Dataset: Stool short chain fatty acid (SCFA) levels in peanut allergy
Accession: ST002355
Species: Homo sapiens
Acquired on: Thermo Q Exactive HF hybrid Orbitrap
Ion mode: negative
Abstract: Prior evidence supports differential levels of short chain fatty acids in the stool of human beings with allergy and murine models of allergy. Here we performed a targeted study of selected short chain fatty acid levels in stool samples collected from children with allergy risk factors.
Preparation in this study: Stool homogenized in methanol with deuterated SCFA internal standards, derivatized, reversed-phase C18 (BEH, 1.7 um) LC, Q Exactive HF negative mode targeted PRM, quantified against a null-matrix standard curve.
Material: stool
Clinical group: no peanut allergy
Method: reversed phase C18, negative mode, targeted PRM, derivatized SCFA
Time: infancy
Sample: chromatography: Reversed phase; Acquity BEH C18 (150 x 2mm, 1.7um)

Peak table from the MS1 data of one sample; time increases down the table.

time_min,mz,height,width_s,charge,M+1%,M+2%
6.28,263.1503,1.1e4,40,-,-,-
6.28,322.1524,6.9e3,2,-,-,-
6.29,235.8618,2.4e4,11,-,-,-
6.29,174.9973,9.7e3,26,-,-,-
6.29,174.9143,8.9e3,10,-,-,-
6.30,294.1292,1.0e4,4,-,-,-
6.30,316.8492,6.0e3,3,-,-,-
6.30,291.1103,1.5e4,3,-,-,-
6.30,347.1374,9.3e3,3,-,-,-
6.30,181.0112,6.9e3,38,-,-,-
6.31,323.1001,7.3e3,2,-,-,-
6.31,320.1184,1.0e4,3,-,-,-
6.32,287.0790,6.5e3,2,-,-,-
6.34,282.0736,6.1e3,2,-,-,-
6.34,279.1102,2.1e4,3,-,-,-
6.35,246.9365,5.7e3,7,-,-,-
6.36,195.9273,5.7e3,6,-,-,-
6.37,207.9845,9.7e3,30,-,-,-
6.37,240.9030,6.1e3,2,-,-,-
6.37,301.0062,6.9e3,2,-,-,-
6.38,150.9980,6.7e3,31,-,-,-
6.38,210.9833,6.5e3,26,-,-,-
6.38,170.8702,6.1e3,28,-,-,-
6.38,266.0787,1.1e4,3,-,-,-
6.39,317.8308,5.5e3,11,-,-,-
6.39,287.0889,6.2e3,23,-,-,-
6.40,220.0363,6.7e3,3,-,-,-
6.40,235.9907,2.5e4,11,-,-,-
6.40,242.8746,5.9e3,16,-,-,-
6.41,191.0193,7.8e3,33,-,-,-
6.41,212.9971,5.9e3,5,-,-,-
6.41,353.8571,5.8e3,9,-,-,-
6.41,399.0104,5.8e3,13,-,-,-
6.42,296.8907,5.9e3,38,-,-,-
6.42,268.0943,6.3e3,2,-,-,-
6.44,191.1446,1.1e4,3,-,-,-
6.44,341.0045,9.7e3,3,-,-,-
6.44,151.0392,8.3e3,23,-,-,-
6.44,243.0096,7.5e3,6,-,-,-
6.44,242.0139,6.9e3,40,-,-,-
6.44,294.9823,6.3e3,10,-,-,-
6.44,211.0031,6.4e3,11,-,-,-
6.44,174.8285,6.0e3,5,-,-,-
6.45,235.8606,2.2e4,4,-,-,-
6.45,201.8018,7.7e3,10,-,-,-
6.45,413.2089,7.1e3,2,-,-,-
6.45,159.0655,5.7e3,5,-,-,-
6.45,168.9804,6.0e3,6,-,-,-
6.45,237.8975,5.8e3,9,-,-,-
6.45,174.9980,1.2e4,5,-,-,-
6.46,327.8597,6.0e3,17,-,-,-
6.49,359.8717,5.6e3,12,-,-,-
6.50,201.0177,6.1e3,7,-,-,-
6.51,252.0991,9.1e3,3,-,-,-
6.51,218.8536,6.7e3,27,-,-,-
6.51,154.8977,6.0e3,38,-,-,-
6.52,235.9914,2.2e4,11,-,-,-
6.52,160.9820,5.9e3,8,-,-,-
6.52,222.9110,8.1e3,62,-,-,-
6.52,420.8603,6.1e3,18,-,-,-
6.52,240.9029,5.5e3,6,-,-,-
6.52,231.0087,7.0e3,12,-,-,-
6.52,292.9093,5.8e3,20,-,-,-
6.53,345.8647,5.8e3,15,-,-,-
6.53,266.0786,6.2e3,4,-,-,-
6.53,303.0277,5.6e3,7,-,-,-
6.54,206.0569,8.6e3,3,-,-,-
6.54,319.0026,6.5e3,6,-,-,-
6.55,318.8753,5.8e3,26,-,-,-
6.55,237.9076,5.5e3,23,-,-,-
6.55,372.9032,5.7e3,17,-,-,-
6.56,379.8215,6.2e3,17,-,-,-
6.56,237.8975,5.9e3,4,-,-,-
6.56,353.8567,5.6e3,7,-,-,-
6.57,185.0273,6.2e3,13,-,-,-
6.58,250.0837,6.0e3,2,-,-,-
6.59,226.9004,6.5e3,6,-,-,-
6.59,230.9000,5.6e3,2,-,-,-
6.59,152.9776,5.8e3,24,-,-,-
6.59,179.0344,6.8e3,33,-,-,-
6.59,168.9804,6.4e3,15,-,-,-
6.60,297.0007,5.7e3,6,-,-,-
6.60,337.0619,9.3e3,2,-,-,-
6.61,377.8444,5.8e3,12,-,-,-
6.62,154.0138,6.4e3,12,-,-,-
6.62,161.9129,5.5e3,3,-,-,-
6.62,443.2195,3.0e4,3,1,31,-
6.62,489.2251,1.0e4,2,-,-,-
6.62,193.0502,8.4e3,38,-,-,-
6.63,316.0943,9.1e3,3,-,-,-
6.63,479.1963,5.6e3,2,-,-,-
6.63,299.1154,2.3e4,3,-,-,-
6.63,362.1001,1.2e4,3,-,-,-
6.63,254.8923,5.6e3,2,-,-,-
6.64,280.0943,1.2e4,3,-,-,-
6.64,321.9430,5.5e3,4,-,-,-
6.65,349.9176,7.0e3,2,-,-,-
6.65,181.0113,6.3e3,18,-,-,-
6.65,301.9318,2.3e4,3,-,-,-
6.65,310.9630,1.3e4,2,-,-,-
6.65,290.9058,7.0e3,2,-,-,-
6.65,325.8829,6.6e3,2,-,-,-
6.65,287.0889,5.7e3,17,-,-,-
6.66,359.9464,1.9e4,3,-,-,-
6.66,377.9514,1.5e4,3,-,-,-
6.66,302.0787,1.1e4,3,-,-,-
6.66,252.0992,9.1e3,4,-,-,-
6.66,174.9968,8.4e3,21,-,-,-
6.66,293.9002,8.0e3,2,-,-,-
6.66,327.8804,7.3e3,2,-,-,-
6.66,264.9665,7.3e3,3,-,-,-
6.66,307.9685,7.0e3,2,-,-,-
6.66,384.0012,6.2e3,1,-,-,-
6.66,247.9636,1.0e4,3,-,-,-
6.66,201.0176,8.7e3,5,-,-,-
6.66,203.0134,8.1e3,35,-,-,-
6.66,300.9345,7.0e3,2,-,-,-
6.66,326.9890,6.4e3,10,-,-,-
6.66,279.0101,6.0e3,8,-,-,-
6.66,429.8602,6.9e3,61,-,-,-
6.67,172.8296,1.3e4,14,-,-,-
6.67,161.0024,5.7e3,1,-,-,-
6.68,197.9629,2.1e4,62,-,-,-
6.68,237.9075,7.7e3,6,-,-,-
6.68,221.0241,7.2e3,46,-,-,-
6.68,235.9903,2.4e4,9,-,-,-
6.68,218.9884,1.6e4,34,-,-,-
6.68,218.9823,6.9e3,2,-,-,-
6.68,332.0202,6.2e3,3,-,-,-
6.68,369.9062,5.9e3,23,-,-,-
6.69,297.0480,3.0e4,3,-,-,-
6.69,231.0288,6.2e3,3,-,-,-
6.69,257.9192,5.8e3,9,-,-,-
6.69,194.9055,9.4e3,16,-,-,-
6.69,315.8336,8.8e3,26,-,-,-
6.69,368.8901,8.8e3,30,-,-,-
6.69,214.0485,8.1e3,42,-,-,-
6.69,370.8870,5.7e3,20,-,-,-
6.69,150.9980,5.7e3,15,-,-,-
6.69,174.8285,5.7e3,7,-,-,-
6.69,202.9287,5.6e3,4,-,-,-
6.70,266.9902,7.9e3,28,-,-,-
6.70,287.0163,6.7e3,4,-,-,-
6.70,170.8702,6.2e3,5,-,-,-
6.70,355.0040,6.1e3,2,-,-,-
6.70,155.0118,6.0e3,10,-,-,-
6.70,202.9181,5.7e3,6,-,-,-
6.70,171.9464,5.6e3,3,-,-,-
6.70,331.9510,1.1e4,3,-,-,-
6.70,290.9914,6.8e3,12,-,-,-
6.70,333.9489,6.2e3,2,-,-,-
6.70,327.8598,6.0e3,10,-,-,-
6.70,333.9384,6.0e3,45,-,-,-
6.71,253.0307,8.2e3,23,-,-,-
6.71,170.9862,6.7e3,13,-,-,-
6.71,351.0092,6.2e3,8,-,-,-
6.71,317.8308,6.1e3,13,-,-,-
6.71,186.9819,5.9e3,12,-,-,-
6.71,161.0024,5.8e3,8,-,-,-
6.71,297.0371,6.4e3,5,-,-,-
6.71,195.0045,6.4e3,21,-,-,-
6.71,320.9041,6.3e3,10,-,-,-
6.71,238.0469,9.5e3,3,-,-,-
6.72,195.0247,7.4e3,28,-,-,-
6.72,329.0070,6.5e3,11,-,-,-
6.72,155.0318,6.0e3,6,-,-,-
6.74,227.9982,5.9e3,8,-,-,-
6.74,193.9263,8.9e3,51,-,-,-
6.74,249.9640,8.8e3,63,-,-,-
6.76,154.0138,1.3e4,4,-,-,-
6.76,188.1005,9.2e3,21,-,-,-
6.76,209.0792,6.5e3,15,-,-,-
6.77,442.8947,7.4e3,48,-,-,-
6.77,205.0091,5.6e3,6,-,-,-
6.78,369.9062,6.2e3,5,-,-,-
6.78,337.1159,2.3e4,3,-,-,-
6.78,297.0007,7.1e3,6,-,-,-
6.78,263.0351,5.7e3,6,-,-,-
6.78,294.9863,7.3e3,9,-,-,-
6.79,235.8609,2.3e4,7,-,-,-
6.79,487.1704,6.2e3,2,-,-,-
6.80,360.1399,1.2e4,3,-,-,-
6.80,249.0324,7.4e3,7,-,-,-
6.81,216.9371,8.9e3,47,-,-,-
6.81,318.1057,8.1e3,5,-,-,-
6.82,236.0868,1.5e4,3,-,-,-
6.82,282.0927,1.0e4,2,-,-,-
6.82,357.1210,1.7e4,3,-,-,-
6.82,377.8445,5.9e3,4,-,-,-
6.83,165.0299,8.8e3,4,-,-,-
6.83,320.0504,6.6e3,4,-,-,-
6.83,269.0448,1.0e4,2,-,-,-
6.83,180.8124,6.4e3,9,-,-,-
6.83,351.0091,6.3e3,1,-,-,-
6.83,315.0588,6.0e3,3,-,-,-
6.83,190.9933,5.7e3,2,-,-,-
6.83,219.9310,5.5e3,2,-,-,-
6.84,279.0738,2.7e4,3,-,-,-
6.84,288.0397,9.9e3,4,-,-,-
6.84,348.9537,7.1e3,4,-,-,-
6.84,334.1414,6.2e3,2,-,-,-
6.84,283.0014,5.7e3,9,-,-,-
6.84,296.0639,7.7e3,2,-,-,-
6.84,311.1692,6.3e3,10,-,-,-
6.84,271.0417,6.2e3,2,-,-,-
6.85,325.1847,8.1e3,13,-,-,-
6.85,345.0384,6.6e3,33,-,-,-
6.85,420.8601,5.9e3,2,-,-,-
6.85,333.0021,5.8e3,3,-,-,-
6.85,237.9076,5.6e3,7,-,-,-
6.85,359.8717,5.6e3,12,-,-,-
6.85,177.8442,6.4e3,2,-,-,-
6.85,150.9979,6.3e3,5,-,-,-
6.86,207.0602,9.4e3,3,-,-,-
6.86,326.9041,7.2e3,7,-,-,-
6.86,165.0186,1.7e4,10,-,-,-
6.86,233.0242,6.8e3,4,-,-,-
6.86,247.0037,6.3e3,7,-,-,-
6.87,235.9923,1.4e4,2,-,-,-
6.87,300.9026,1.4e4,17,-,-,-
6.87,367.0039,1.1e4,18,-,-,-
6.87,207.8774,9.8e3,11,-,-,-
6.87,175.0181,9.2e3,14,-,-,-
6.87,269.1034,7.0e3,8,-,-,-
6.87,222.8991,6.2e3,59,-,-,-
6.87,220.9127,1.5e4,68,-,-,-
6.87,240.9287,1.3e4,18,-,-,-
6.87,222.9835,8.7e3,16,-,-,-
6.87,150.9336,6.4e3,2,-,-,-
6.87,195.0040,6.4e3,3,-,-,-
6.87,321.0183,6.1e3,9,-,-,-
6.88,249.0194,1.2e4,21,-,-,-
6.88,334.9977,1.2e4,49,-,-,-
6.88,369.0196,8.4e3,4,-,-,-
6.88,232.9148,2.7e4,141,-,-,-
6.88,188.9327,1.3e4,12,-,-,-
6.88,265.9510,1.0e4,13,-,-,-
6.88,164.9282,8.6e3,3,-,-,-
6.88,362.9415,8.0e3,19,-,-,-
6.89,322.0222,2.2e4,3,-,-,-
6.89,272.9808,1.5e4,7,-,-,-
6.89,269.0058,2.7e4,9,-,-,-
6.89,235.8619,2.6e4,12,-,-,-
6.89,461.1774,1.9e4,3,-,-,-
6.89,349.9952,1.8e4,4,-,-,-
6.89,388.0116,1.5e4,2,-,-,-
6.89,196.9467,1.5e4,7,-,-,-
6.89,306.9972,1.2e4,2,-,-,-
6.89,319.0226,1.0e4,2,-,-,-
6.90,321.0318,2.0e4,3,-,-,-
6.90,155.8733,1.7e4,6,-,-,-
6.90,174.9978,1.6e4,7,-,-,-
6.90,396.8916,1.4e4,7,-,-,-
6.90,227.0109,1.3e4,3,-,-,-
6.90,480.1274,1.3e4,3,-,-,-
6.90,359.1037,1.3e4,3,-,-,-
6.90,356.0318,1.0e4,4,-,-,-
6.90,349.0131,2.9e4,4,-,-,-
6.90,224.9990,2.7e4,7,-,-,-
6.90,301.1205,2.3e4,5,-,-,-
6.90,285.0006,2.2e4,13,-,-,-
6.90,251.0148,1.9e4,5,-,-,-
6.90,277.0970,1.8e4,4,-,-,-
6.90,228.9028,1.8e4,5,-,-,-
6.90,314.9983,1.7e4,4,-,-,-
6.90,152.9961,1.7e4,8,-,-,-
6.90,252.0750,1.7e4,4,-,-,-
6.90,494.0023,1.4e4,3,-,-,-
6.90,290.9914,1.4e4,3,-,-,-
6.90,321.9041,1.2e4,3,-,-,-
6.90,308.9165,1.2e4,7,-,-,-
6.91,484.1235,3.1e4,4,-,-,-
6.91,153.0520,2.6e4,4,-,-,-
6.91,219.0084,2.0e4,6,-,-,-
6.91,473.1130,1.5e4,4,-,-,-
6.91,228.9084,1.4e4,6,-,-,-
6.91,305.0009,2.5e4,5,-,-,-
6.91,178.9932,2.1e4,84,-,-,-
6.91,362.8761,1.5e4,67,-,-,-
6.91,278.1042,1.3e4,5,-,-,-
6.91,351.0089,1.3e4,6,-,-,-
6.91,295.0284,1.2e4,3,-,-,-
6.91,251.0072,1.2e4,3,-,-,-
6.91,336.8593,1.1e4,2,-,-,-
6.91,264.9345,1.1e4,7,-,-,-
6.92,258.1036,3.1e4,2,-,-,-
6.92,282.0953,1.7e4,4,-,-,-
6.92,236.7589,1.4e4,10,-,-,-
6.92,231.0086,1.3e4,4,-,-,-
6.92,363.0292,1.1e4,7,-,-,-
6.92,174.9142,1.1e4,16,-,-,-
6.92,356.0740,1.9e4,4,-,-,-
6.92,276.0340,1.8e4,5,-,-,-
6.92,299.0162,1.7e4,10,-,-,-
6.92,415.9858,1.7e4,4,-,-,-
6.92,391.1102,1.6e4,3,-,-,-
6.92,266.9900,1.5e4,5,-,-,-
6.92,352.1315,1.1e4,3,-,-,-
6.92,199.0020,8.9e3,37,-,-,-
6.93,233.9467,1.9e4,2,-,-,-
6.93,180.9230,1.8e4,8,-,-,-
6.93,155.0114,1.4e4,3,-,-,-
6.93,294.9861,1.4e4,4,-,-,-
6.93,207.0085,1.3e4,4,-,-,-
6.93,375.8783,1.3e4,15,-,-,-
6.93,352.8725,1.2e4,14,-,-,-
6.93,154.9910,1.0e4,11,-,-,-
6.93,422.1848,3.0e4,3,-,-,-
6.93,201.9320,1.7e4,28,-,-,-
6.93,166.9261,1.2e4,7,-,-,-
6.93,479.0918,8.4e3,2,-,-,-
6.94,247.0499,2.2e4,4,-,-,-
6.94,477.0967,2.2e4,3,-,-,-
6.94,326.0090,1.4e4,4,-,-,-
6.94,180.8122,1.2e4,6,-,-,-
6.94,250.1451,1.2e4,36,-,-,-
6.94,275.9064,9.6e3,29,-,-,-
6.94,263.0151,7.9e3,6,-,-,-
6.95,250.9950,2.3e4,49,-,-,-
6.95,352.9956,2.2e4,5,-,-,-
6.95,322.0659,2.0e4,3,-,-,-
6.95,229.8743,1.8e4,60,-,-,-
6.95,306.0405,1.3e4,2,-,-,-
6.95,227.9667,1.1e4,3,-,-,-
6.95,306.0501,1.0e4,3,-,-,-
6.95,362.9414,9.6e3,5,-,-,-
6.95,194.9054,9.3e3,37,-,-,-
6.95,460.1586,9.3e3,2,-,-,-
6.95,171.9311,7.0e3,5,-,-,-
6.95,184.8959,6.8e3,2,-,-,-
6.95,152.0457,6.1e3,2,-,-,-
6.95,420.9834,3.0e4,3,-,-,-
6.95,276.0604,1.6e4,4,-,-,-
6.95,181.0088,1.6e4,25,-,-,-
6.95,305.9716,1.6e4,3,-,-,-
6.95,162.8384,1.4e4,55,-,-,-
6.95,334.9350,1.3e4,2,-,-,-
6.95,218.3209,1.3e4,1,-,-,-
6.95,307.9694,1.3e4,2,-,-,-
6.95,176.9515,1.2e4,3,-,-,-
6.95,195.0246,1.1e4,28,-,-,-
6.95,325.9015,1.1e4,45,-,-,-
6.95,245.9888,8.6e3,10,-,-,-
6.95,399.9203,7.2e3,22,-,-,-
6.96,325.8626,1.4e4,43,-,-,-
6.96,193.9263,1.0e4,25,-,-,-
6.96,221.9027,8.6e3,64,-,-,-
6.96,330.8996,7.7e3,21,-,-,-
6.96,257.9192,6.5e3,16,-,-,-
6.96,242.0138,6.3e3,14,-,-,-
6.96,175.9681,6.2e3,4,-,-,-
6.96,290.9912,6.1e3,2,-,-,-
6.96,177.0399,5.9e3,2,-,-,-
6.96,332.9380,1.5e4,3,-,-,-
6.96,262.8514,1.4e4,21,-,-,-
6.96,155.8648,1.2e4,3,-,-,-
6.96,283.9472,9.6e3,58,-,-,-
6.96,225.9156,8.4e3,64,-,-,-
6.96,291.8840,7.0e3,33,-,-,-
6.96,183.0068,5.6e3,10,-,-,-
6.96,235.9903,2.4e4,8,-,-,-
6.96,256.8465,9.7e3,11,-,-,-
6.96,203.2181,6.6e3,1,-,-,-
6.96,157.0498,5.7e3,13,-,-,-
6.97,235.0035,8.8e3,64,-,-,-
6.97,314.9925,7.0e3,2,-,-,-
6.97,269.1034,7.0e3,12,-,-,-
6.97,165.0550,5.8e3,2,-,-,-
6.97,353.8568,5.6e3,3,-,-,-
6.97,320.9040,6.2e3,1,-,-,-
6.97,309.8798,5.7e3,2,-,-,-
6.98,155.9307,6.5e3,50,-,-,-
6.98,347.0175,5.6e3,2,-,-,-
6.98,152.9776,5.6e3,2,-,-,-
6.99,208.1274,1.3e4,2,-,-,-
6.99,221.0241,6.8e3,6,-,-,-
6.99,213.1600,6.8e3,3,-,-,-
6.99,384.0821,6.6e3,2,-,-,-
6.99,410.8129,5.6e3,2,-,-,-
6.99,210.9833,5.7e3,3,-,-,-
6.99,236.0026,5.6e3,4,-,-,-
7.00,226.9179,1.2e4,45,-,-,-
7.00,235.9923,1.2e4,2,-,-,-
7.00,174.9981,9.9e3,3,-,-,-
7.00,311.8522,6.8e3,4,-,-,-
7.01,213.0555,2.3e4,3,-,-,-
7.01,232.9351,1.4e4,66,-,-,-
7.01,222.8991,6.1e3,6,-,-,-
7.01,177.8442,5.7e3,4,-,-,-
7.02,158.8923,1.0e4,27,-,-,-
7.02,259.8562,7.7e3,64,-,-,-
7.02,271.0050,5.8e3,13,-,-,-
7.03,207.9836,7.9e3,18,-,-,-
7.03,260.9996,5.8e3,20,-,-,-
7.03,346.1048,6.9e3,2,-,-,-
7.03,173.8285,2.2e4,20,-,-,-
7.03,442.1488,1.5e4,3,-,-,-
7.03,168.8356,1.2e4,64,-,-,-
7.03,261.8927,1.1e4,22,-,-,-
7.04,392.1835,9.1e3,2,-,-,-
